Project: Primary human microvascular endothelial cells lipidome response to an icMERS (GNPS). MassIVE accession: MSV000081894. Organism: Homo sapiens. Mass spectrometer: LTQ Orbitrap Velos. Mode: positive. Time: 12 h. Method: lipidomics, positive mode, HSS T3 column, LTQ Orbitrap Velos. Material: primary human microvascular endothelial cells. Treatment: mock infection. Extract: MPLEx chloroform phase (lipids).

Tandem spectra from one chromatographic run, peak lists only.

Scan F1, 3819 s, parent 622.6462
m/e & Intensity \\
354.3794 & 3 \\
562.5215 & 2 \\
564.5661 & 2 \\
566.2748 & 4 \\
567.3788 & 4 \\
576.7059 & 2 \\
577.6693 & 3 \\
586.6577 & 3 \\
587.6058 & 3 \\
604.6251 & 100 \\
605.6268 & 27 \\

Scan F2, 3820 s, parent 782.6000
m/e & Intensity \\
184.0204 & 3 \\
294.3035 & 2 \\
363.3084 & 20 \\
364.2799 & 5 \\
390.3844 & 4 \\
391.3786 & 37 \\
392.3228 & 98 \\
393.4232 & 2 \\
420.3056 & 100 \\
474.3870 & 3 \\
601.6901 & 4 \\
619.7424 & 3 \\
641.6487 & 16 \\
723.5954 & 6 \\
738.6386 & 13 \\
739.6175 & 19 \\
764.0409 & 2 \\
764.6936 & 30 \\

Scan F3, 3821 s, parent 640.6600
m/e & Intensity \\
186.1843 & 1 \\
228.2314 & 1 \\
242.2473 & 1 \\
270.2779 & 1 \\
284.2933 & 2 \\
296.3299 & 14 \\
298.3088 & 2 \\
299.3170 & 5 \\
312.3243 & 2 \\
340.3563 & 1 \\
352.3921 & 3 \\
384.3821 & 2 \\
394.4393 & 1 \\
408.4551 & 4 \\
422.4702 & 1 \\
436.4852 & 1 \\
440.4437 & 4 \\
450.5016 & 1 \\
454.4596 & 8 \\
464.5175 & 1 \\
468.4753 & 6 \\
478.5340 & 1 \\
482.4908 & 5 \\
492.5488 & 2 \\
496.5069 & 4 \\
506.5647 & 1 \\
510.5222 & 5 \\
524.5374 & 7 \\
538.5530 & 9 \\
552.5690 & 9 \\
566.5843 & 7 \\
580.6009 & 3 \\
594.6157 & 1 \\
606.6503 & 1 \\
622.6531 & 12 \\
640.6571 & 100 \\

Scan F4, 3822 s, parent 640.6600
m/e & Intensity \\
284.2567 & 3 \\
296.3359 & 19 \\
298.2509 & 4 \\
299.3002 & 4 \\
312.3135 & 4 \\
340.3829 & 2 \\
352.3938 & 5 \\
394.4426 & 3 \\
408.4634 & 7 \\
422.4758 & 2 \\
436.4991 & 3 \\
440.4525 & 7 \\
454.4683 & 13 \\
464.5562 & 4 \\
468.5055 & 9 \\
478.5494 & 3 \\
482.4936 & 7 \\
492.5744 & 4 \\
496.4971 & 5 \\
506.6600 & 4 \\
508.5789 & 2 \\
510.5519 & 6 \\
520.5553 & 3 \\
522.5800 & 2 \\
524.5634 & 11 \\
536.6377 & 2 \\
538.6040 & 13 \\
552.5754 & 15 \\
566.5868 & 11 \\
580.6416 & 4 \\
604.6698 & 5 \\
622.6833 & 100 \\
640.6565 & 47 \\

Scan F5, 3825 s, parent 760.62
m/e & Intensity \\
184.0693 & 15 \\
364.2995 & 10 \\
365.2846 & 11 \\
366.2664 & 6 \\
367.3278 & 2 \\
368.3286 & 4 \\
369.3525 & 2 \\
392.3312 & 10 \\
393.2982 & 14 \\
394.3030 & 7 \\
395.3845 & 2 \\
396.3732 & 4 \\
397.3671 & 3 \\
421.3765 & 2 \\
446.3409 & 4 \\
447.3524 & 8 \\
448.3530 & 5 \\
619.5973 & 100 \\
620.2448 & 2 \\
741.8527 & 2 \\
742.6705 & 11 \\

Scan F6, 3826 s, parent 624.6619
m/e & Intensity \\
296.3576 & 6 \\
368.4423 & 8 \\
369.2788 & 6 \\
566.6725 & 9 \\
588.7326 & 7 \\
589.7742 & 5 \\
605.8867 & 7 \\
606.7779 & 100 \\
607.7302 & 61 \\

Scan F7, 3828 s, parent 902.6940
m/e & Intensity \\
184.0696 & 100 \\
309.3060 & 6 \\
592.5256 & 7 \\
717.8688 & 3 \\
719.7069 & 5 \\
761.8148 & 9 \\
842.1125 & 3 \\
842.9317 & 12 \\
843.7669 & 7 \\
844.8715 & 3 \\
883.9587 & 5 \\
884.8383 & 11 \\
885.9829 & 5 \\

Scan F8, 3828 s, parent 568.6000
m/e & Intensity \\
267.2672 & 14 \\
268.2708 & 17 \\
269.2737 & 5 \\
280.2986 & 1 \\
281.3021 & 1 \\
296.3299 & 10 \\
298.3090 & 2 \\
299.3127 & 1 \\
300.3250 & 3 \\
301.3285 & 1 \\
312.3248 & 2 \\
313.3282 & 1 \\
396.4188 & 1 \\
410.4325 & 1 \\
466.4963 & 1 \\
480.5125 & 1 \\
494.5262 & 1 \\
534.5581 & 1 \\
549.5777 & 4 \\
550.5875 & 4 \\
568.5994 & 100 \\

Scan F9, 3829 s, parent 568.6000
m/e & Intensity \\
239.2511 & 3 \\
240.2946 & 3 \\
267.3212 & 85 \\
268.2960 & 100 \\
269.2740 & 17 \\
296.3669 & 18 \\
298.3416 & 9 \\
299.3331 & 10 \\
300.3213 & 20 \\
302.3060 & 3 \\
312.3596 & 7 \\
480.5736 & 4 \\
532.5961 & 27 \\
534.6223 & 6 \\
549.6092 & 21 \\
550.6522 & 36 \\
551.6170 & 9 \\

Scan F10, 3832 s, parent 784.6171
m/e & Intensity \\
311.2881 & 3 \\
313.3207 & 2 \\
339.3044 & 10 \\
364.2587 & 18 \\
367.2843 & 3 \\
390.3199 & 100 \\
390.9800 & 4 \\
392.2989 & 34 \\
393.3406 & 14 \\
395.3724 & 29 \\
418.3289 & 13 \\
421.3738 & 8 \\
446.3737 & 72 \\
472.3688 & 26 \\
474.3759 & 25 \\
643.6170 & 23 \\
766.6738 & 37 \\

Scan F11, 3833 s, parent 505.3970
m/e & Intensity \\
111.1376 & 5 \\
123.1081 & 10 \\
125.1182 & 5 \\
137.1808 & 10 \\
151.1562 & 14 \\
165.1510 & 7 \\
193.2466 & 12 \\
197.2019 & 2 \\
221.2545 & 2 \\
239.2775 & 3 \\
249.2195 & 4 \\
250.2899 & 2 \\
280.8876 & 4 \\
291.2411 & 3 \\
295.2675 & 3 \\
365.3951 & 6 \\
379.4303 & 11 \\
403.7412 & 3 \\
420.8224 & 3 \\
421.4973 & 9 \\
431.4583 & 3 \\
435.4665 & 4 \\
445.5192 & 3 \\
448.7071 & 2 \\
449.4879 & 4 \\
459.5565 & 3 \\
473.5197 & 3 \\
486.4346 & 5 \\
487.5196 & 100 \\
488.4901 & 19 \\

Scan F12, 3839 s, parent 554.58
m/e & Intensity \\
173.0932 & 8 \\
201.1269 & 45 \\
296.3301 & 67 \\
297.3336 & 100 \\
298.3083 & 8 \\
298.3384 & 10 \\
300.3265 & 11 \\
301.3283 & 12 \\
388.3897 & 9 \\
506.5636 & 14 \\
535.5981 & 75 \\
536.5636 & 12 \\
536.6036 & 9 \\

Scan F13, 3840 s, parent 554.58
m/e & Intensity \\
145.0785 & 6 \\
173.1104 & 27 \\
201.1294 & 100 \\
219.0939 & 7 \\
255.2651 & 4 \\
479.6549 & 6 \\
501.6849 & 4 \\
519.5853 & 20 \\
535.7773 & 7 \\
536.6544 & 23 \\
537.5615 & 66 \\

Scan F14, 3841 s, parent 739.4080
m/e & Intensity \\
340.0389 & 23 \\
347.3801 & 33 \\
364.8001 & 7 \\
365.4202 & 100 \\
366.0836 & 2 \\
370.4587 & 7 \\
593.6921 & 6 \\
608.7800 & 2 \\
614.7839 & 6 \\
615.7082 & 6 \\
619.7285 & 5 \\
641.7866 & 2 \\
683.7151 & 3 \\
720.8721 & 8 \\
722.2914 & 66 \\

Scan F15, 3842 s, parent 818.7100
m/e & Intensity \\
124.9992 & 6 \\
184.0726 & 100 \\
185.0761 & 33 \\
186.0768 & 22 \\
187.0803 & 3 \\

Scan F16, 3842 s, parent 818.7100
m/e & Intensity \\
184.0635 & 100 \\
185.0614 & 36 \\
186.0553 & 25 \\
187.0668 & 3 \\
633.5864 & 4 \\
775.6614 & 2 \\
800.7686 & 39 \\

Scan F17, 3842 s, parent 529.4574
m/e & Intensity \\
147.0435 & 24 \\
165.0539 & 100 \\
175.1110 & 6 \\
203.1059 & 23 \\
204.1375 & 14 \\
205.1410 & 4 \\
221.1164 & 63 \\
259.1681 & 44 \\
485.4524 & 3 \\

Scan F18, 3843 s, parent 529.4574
m/e & Intensity \\
165.0742 & 3 \\
203.0988 & 4 \\
221.1350 & 10 \\
259.1659 & 100 \\
259.8020 & 3 \\
277.1754 & 8 \\
473.4083 & 52 \\
484.4834 & 2 \\
485.4930 & 4 \\

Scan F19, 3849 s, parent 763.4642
m/e & Intensity \\
184.0299 & 11 \\
321.9960 & 21 \\
389.3883 & 46 \\
407.4144 & 100 \\
578.5623 & 4 \\
621.6978 & 6 \\
622.6719 & 5 \\
744.6952 & 4 \\
745.7763 & 12 \\
746.4948 & 30 \\

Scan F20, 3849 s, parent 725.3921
m/e & Intensity \\
333.3540 & 26 \\
339.9809 & 24 \\
351.3336 & 100 \\
352.0856 & 3 \\
364.3304 & 6 \\
365.3168 & 3 \\
508.4628 & 2 \\
651.6777 & 2 \\
669.5822 & 13 \\
705.3868 & 2 \\
706.8029 & 19 \\
707.7649 & 32 \\
708.4190 & 44 \\

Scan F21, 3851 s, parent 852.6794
m/e & Intensity \\
184.0870 & 100 \\
483.5812 & 2 \\
711.6725 & 46 \\
792.6649 & 6 \\
793.6693 & 11 \\
835.2891 & 11 \\

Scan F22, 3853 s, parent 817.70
m/e & Intensity \\
184.0591 & 100 \\
185.0605 & 27 \\
186.0587 & 8 \\
799.7325 & 30 \\

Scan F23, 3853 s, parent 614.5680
m/e & Intensity \\
313.2885 & 53 \\
341.3332 & 56 \\
384.4555 & 3 \\
385.3931 & 6 \\
398.4685 & 4 \\
399.4117 & 5 \\
426.4880 & 2 \\
483.6622 & 4 \\
551.7682 & 44 \\
558.5559 & 7 \\
579.6133 & 100 \\
595.6367 & 9 \\
596.8552 & 22 \\
597.6096 & 29 \\

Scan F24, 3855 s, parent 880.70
m/e & Intensity \\
184.0645 & 100 \\
185.0603 & 22 \\
186.0639 & 9 \\
593.5470 & 3 \\
739.8383 & 5 \\
862.8094 & 5 \\

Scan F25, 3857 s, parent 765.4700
m/e & Intensity \\
184.1855 & 4 \\
283.1981 & 4 \\
284.0653 & 5 \\
285.0428 & 3 \\
305.3741 & 3 \\
321.9803 & 21 \\
323.1280 & 14 \\
323.9691 & 19 \\
389.4301 & 45 \\
390.4465 & 22 \\
391.4128 & 33 \\
407.4230 & 100 \\
408.4808 & 56 \\
409.4252 & 84 \\
433.1617 & 2 \\
492.5684 & 2 \\
506.3091 & 3 \\
507.2097 & 4 \\
508.1924 & 3 \\
509.1755 & 3 \\
510.1237 & 2 \\
579.5317 & 3 \\
580.5003 & 13 \\
619.7040 & 7 \\
640.7240 & 2 \\
641.6863 & 5 \\
667.6083 & 3 \\
709.6358 & 10 \\
746.8930 & 10 \\
748.2496 & 92 \\

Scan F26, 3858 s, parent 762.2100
m/e & Intensity \\
147.0648 & 5 \\
149.0441 & 15 \\
151.0406 & 5 \\
184.0724 & 100 \\
185.0760 & 11 \\
221.0833 & 9 \\
222.0831 & 3 \\
223.0794 & 6 \\
225.0425 & 5 \\
227.0383 & 4 \\
281.0498 & 12 \\
282.0502 & 9 \\
283.0471 & 16 \\
284.0477 & 4 \\
299.0607 & 8 \\
300.0616 & 5 \\
301.0573 & 11 \\
302.0586 & 3 \\
341.0151 & 5 \\
342.0164 & 5 \\
343.0134 & 12 \\
344.0133 & 4 \\
345.0117 & 4 \\
346.9724 & 3 \\
355.0680 & 3 \\
356.0691 & 3 \\
357.0653 & 7 \\
358.0647 & 3 \\
359.0282 & 4 \\
360.0264 & 3 \\
361.0243 & 7 \\
362.0257 & 3 \\
416.0339 & 3 \\
417.0330 & 10 \\
418.0331 & 4 \\
419.0298 & 6 \\

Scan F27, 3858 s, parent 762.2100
m/e & Intensity \\
184.0135 & 69 \\
185.0664 & 9 \\
281.0338 & 44 \\
282.0002 & 42 \\
283.0255 & 82 \\
284.0119 & 21 \\
284.9893 & 20 \\
299.0114 & 12 \\
300.0344 & 8 \\
301.0199 & 15 \\
301.9803 & 5 \\
341.0247 & 6 \\
341.9832 & 6 \\
343.0483 & 15 \\
344.0409 & 4 \\
355.1421 & 7 \\
356.1072 & 7 \\
357.0335 & 14 \\
358.0969 & 6 \\
416.9797 & 8 \\
429.0969 & 9 \\
430.0389 & 18 \\
431.0908 & 49 \\
432.0803 & 29 \\
433.0467 & 28 \\
503.0892 & 12 \\
504.0982 & 22 \\
505.0719 & 85 \\
506.1039 & 57 \\
507.0754 & 87 \\
577.5092 & 22 \\
619.8100 & 9 \\
620.6329 & 100 \\
621.6238 & 36 \\
743.7637 & 9 \\
744.9745 & 16 \\

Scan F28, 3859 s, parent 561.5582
m/e & Intensity \\
95.0848 & 65 \\
97.1005 & 48 \\
107.0847 & 11 \\
109.1006 & 100 \\
111.1162 & 43 \\
113.0590 & 25 \\
121.1005 & 17 \\
123.0799 & 12 \\
123.1162 & 95 \\
125.1318 & 20 \\
135.1163 & 14 \\
137.0954 & 15 \\
137.1319 & 85 \\
141.0902 & 16 \\
149.1318 & 15 \\
151.1111 & 11 \\
151.1475 & 43 \\
155.1060 & 18 \\
161.1319 & 10 \\
163.1473 & 15 \\
165.1266 & 23 \\
165.1630 & 32 \\
175.1473 & 9 \\
179.1424 & 16 \\
179.1790 & 23 \\
183.1371 & 38 \\
193.1581 & 12 \\
193.1945 & 11 \\
197.1525 & 11 \\
207.1734 & 17 \\
221.1889 & 13 \\
225.1837 & 10 \\
235.2041 & 11 \\
249.2207 & 12 \\
263.2354 & 10 \\
543.5479 & 29 \\

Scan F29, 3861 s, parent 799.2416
m/e & Intensity \\
184.0583 & 58 \\
185.0720 & 7 \\
265.2395 & 3 \\
378.2642 & 5 \\
379.3777 & 3 \\
421.4202 & 2 \\
427.2897 & 6 \\
516.3668 & 3 \\
605.6330 & 3 \\
614.7646 & 5 \\
615.7120 & 12 \\
616.7263 & 5 \\
618.7272 & 5 \\
626.7000 & 3 \\
629.6301 & 3 \\
643.5979 & 5 \\
657.6439 & 79 \\
658.6470 & 45 \\
710.8055 & 3 \\
711.7109 & 4 \\
725.7184 & 2 \\
739.5895 & 100 \\
740.6484 & 46 \\
741.8478 & 6 \\
755.5430 & 6 \\
756.5466 & 3 \\
763.0205 & 2 \\
763.8008 & 3 \\
780.7635 & 24 \\
781.7220 & 43 \\
782.6828 & 2 \\

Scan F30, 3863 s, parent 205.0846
m/e & Intensity \\
95.0192 & 66 \\
103.9680 & 78 \\
168.0501 & 70 \\
170.8760 & 88 \\
170.9935 & 70 \\
177.1273 & 90 \\
198.7805 & 86 \\
205.0878 & 100 \\

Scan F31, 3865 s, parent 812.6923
m/e & Intensity \\
184.0910 & 9 \\
207.9801 & 2 \\
392.3364 & 10 \\
393.3778 & 14 \\
394.3351 & 6 \\
419.4233 & 4 \\
420.4037 & 7 \\
421.3857 & 4 \\
473.4568 & 3 \\
474.4459 & 5 \\
475.4365 & 4 \\
476.4170 & 3 \\
483.3932 & 3 \\
499.4439 & 3 \\
500.4575 & 3 \\
511.4615 & 17 \\
539.5332 & 4 \\
605.6208 & 2 \\
607.6675 & 7 \\
627.6140 & 13 \\
632.7050 & 21 \\
650.7728 & 7 \\
670.8268 & 3 \\
671.7435 & 54 \\
725.6326 & 3 \\
756.6556 & 2 \\
777.8431 & 9 \\
794.7640 & 100 \\

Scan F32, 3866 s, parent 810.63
m/e & Intensity \\
184.0694 & 5 \\
294.3196 & 4 \\
313.2800 & 2 \\
337.2732 & 5 \\
339.2604 & 3 \\
364.2657 & 5 \\
390.2718 & 14 \\
392.3163 & 100 \\
393.3703 & 3 \\
416.2921 & 2 \\
418.3194 & 12 \\
419.3357 & 42 \\
420.2961 & 2 \\
421.3433 & 7 \\
446.3322 & 10 \\
447.3796 & 5 \\
448.3546 & 5 \\
449.3397 & 9 \\
450.3510 & 5 \\
472.3503 & 28 \\
474.3567 & 35 \\
498.3616 & 26 \\
500.4061 & 4 \\
669.6506 & 45 \\
751.5815 & 3 \\
791.8882 & 3 \\
792.6992 & 33 \\

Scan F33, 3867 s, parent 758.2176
m/e & Intensity \\
147.0650 & 18 \\
149.0442 & 55 \\
167.0547 & 6 \\
184.0727 & 3 \\
207.0315 & 11 \\
221.0834 & 45 \\
223.0630 & 4 \\
225.0421 & 23 \\
239.0940 & 13 \\
266.9978 & 6 \\
281.0499 & 100 \\
285.0084 & 11 \\
295.1015 & 3 \\
299.0605 & 62 \\
324.9851 & 2 \\
326.9644 & 13 \\
341.0162 & 68 \\
344.9753 & 14 \\
355.0686 & 42 \\
359.0269 & 44 \\
400.9821 & 4 \\
415.0349 & 54 \\
429.0867 & 15 \\
475.0013 & 8 \\
503.1038 & 4 \\

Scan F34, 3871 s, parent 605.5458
m/e & Intensity \\
93.0692 & 15 \\
95.0848 & 100 \\
96.0882 & 3 \\
97.0642 & 3 \\
97.1005 & 49 \\
99.0798 & 4 \\
107.0850 & 15 \\
109.1006 & 71 \\
110.1042 & 2 \\
111.0800 & 4 \\
111.1162 & 27 \\
113.0954 & 4 \\
121.1006 & 36 \\
123.1163 & 37 \\
125.0954 & 3 \\
125.1318 & 5 \\
135.1163 & 37 \\
137.1319 & 16 \\
139.1112 & 5 \\
149.1318 & 18 \\
153.1268 & 4 \\
163.1475 & 7 \\
165.1630 & 5 \\
177.1632 & 3 \\
179.1783 & 3 \\
191.1784 & 3 \\
247.2411 & 9 \\
264.2671 & 5 \\
265.2522 & 13 \\
267.2675 & 3 \\
296.3296 & 4 \\
352.3922 & 3 \\
366.3708 & 2 \\
588.6470 & 4 \\

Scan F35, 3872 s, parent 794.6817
m/e & Intensity \\
184.0727 & 5 \\
252.2678 & 13 \\
264.2673 & 100 \\
265.2707 & 10 \\
282.2780 & 13 \\
368.3874 & 3 \\
616.6370 & 5 \\
632.6317 & 2 \\

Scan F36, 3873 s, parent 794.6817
m/e & Intensity \\
264.2838 & 51 \\
368.4349 & 3 \\
602.6765 & 4 \\
614.6832 & 100 \\
615.3576 & 2 \\
616.7098 & 15 \\
632.7191 & 28 \\
653.6547 & 2 \\

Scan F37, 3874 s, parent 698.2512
m/e & Intensity \\
147.0649 & 16 \\
149.0442 & 43 \\
167.0547 & 4 \\
207.0316 & 23 \\
209.0108 & 4 \\
221.0834 & 100 \\
225.0420 & 55 \\
239.0940 & 27 \\
281.0500 & 41 \\
295.1018 & 32 \\
299.0605 & 26 \\
313.1124 & 3 \\
341.0167 & 3 \\
355.0685 & 9 \\
369.1202 & 13 \\

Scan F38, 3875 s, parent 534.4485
m/e & Intensity \\
151.1923 & 4 \\
155.1145 & 5 \\
266.1972 & 4 \\
268.3309 & 50 \\
282.3336 & 4 \\
284.3294 & 19 \\
296.2586 & 12 \\
366.3738 & 6 \\
394.4581 & 6 \\
408.4083 & 4 \\
450.4559 & 9 \\
474.5776 & 7 \\
476.4952 & 26 \\
478.4677 & 11 \\
492.6971 & 6 \\
498.5638 & 9 \\
499.4977 & 10 \\
502.7407 & 9 \\
516.5112 & 100 \\
517.4059 & 28 \\

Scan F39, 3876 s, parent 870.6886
m/e & Intensity \\
184.0450 & 100 \\
309.3018 & 4 \\
606.5903 & 3 \\
685.7232 & 19 \\
789.6761 & 3 \\
790.5449 & 30 \\
794.8841 & 3 \\
807.5716 & 30 \\
811.7526 & 3 \\
812.8885 & 3 \\
827.7741 & 3 \\
852.0937 & 3 \\
852.8903 & 5 \\

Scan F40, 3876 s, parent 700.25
m/e & Intensity \\
147.0650 & 24 \\
148.0638 & 3 \\
149.0442 & 73 \\
150.0431 & 8 \\
151.0409 & 13 \\
167.0548 & 7 \\
207.0315 & 33 \\
208.0317 & 8 \\
209.0270 & 10 \\
211.0075 & 2 \\
221.0835 & 100 \\
222.0839 & 27 \\
223.0800 & 32 \\
225.0420 & 75 \\
226.0420 & 20 \\
227.0383 & 24 \\
239.0940 & 29 \\
240.0943 & 8 \\
241.0906 & 10 \\
281.0499 & 39 \\
281.2456 & 3 \\
282.0502 & 17 \\
283.0472 & 23 \\
283.2614 & 2 \\
285.0077 & 3 \\
295.1017 & 6 \\
296.1028 & 2 \\
297.0992 & 4 \\
299.0605 & 25 \\
300.0607 & 10 \\
301.0579 & 14 \\
309.2774 & 6 \\
355.0673 & 4 \\
356.0704 & 2 \\
357.0658 & 4 \\
